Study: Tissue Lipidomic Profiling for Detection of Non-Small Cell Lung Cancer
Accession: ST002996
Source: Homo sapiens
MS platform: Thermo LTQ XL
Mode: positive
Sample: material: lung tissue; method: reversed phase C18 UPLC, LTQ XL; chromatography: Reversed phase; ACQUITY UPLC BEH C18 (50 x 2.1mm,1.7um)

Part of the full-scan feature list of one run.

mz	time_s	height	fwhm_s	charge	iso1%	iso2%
725.691	447	2.6e4	9	-	-	-
682.473	447	2.5e4	9	-	-	-
905.039	447	2.5e4	9	-	-	-
908.941	447	2.4e4	9	-	-	-
726.781	447	2.4e4	9	-	-	-
906.283	447	2.4e4	9	-	-	-
683.393	447	2.3e4	9	-	-	-
684.209	447	2.3e4	9	-	-	-
725.887	447	2.3e4	9	-	-	-
703.675	447	2.3e4	21	-	-	-
701.793	447	2.2e4	8	-	-	-
705.383	447	2.1e4	7	-	-	-
764.332	447	2.1e4	8	-	-	-
816.557	447	2.0e4	13	-	-	-
283.756	447	2.0e4	27	-	-	-
680.846	447	1.8e4	11	-	-	-
680.984	447	1.8e4	17	-	-	-
727.328	447	1.8e4	15	-	-	-
836.560	447	1.7e4	13	-	-	-
731.599	447	1.7e4	13	-	-	-
775.980	447	1.5e4	14	-	-	-
704.833	447	1.4e4	13	-	-	-
835.458	447	1.4e4	12	-	-	-
906.227	447	1.4e4	9	-	-	-
758.755	450	6.3e4	9	-	-	-
757.802	450	5.5e4	9	1	49	-
759.710	450	5.2e4	9	-	-	-
710.105	450	4.4e4	13	-	-	-
866.745	450	4.4e4	13	-	-	-
810.696	450	4.4e4	8	1	44	-
806.498	450	4.4e4	9	-	-	-
755.156	450	4.3e4	13	-	-	-
756.105	450	4.3e4	13	-	-	-
710.970	450	4.3e4	13	-	-	-
867.912	450	4.2e4	13	-	-	-
757.846	450	3.3e4	12	-	-	-
756.895	450	2.7e4	12	-	-	-
869.026	450	2.1e4	13	-	-	-
755.943	450	1.3e4	11	-	-	-
836.981	453	2.4e4	8	-	-	-
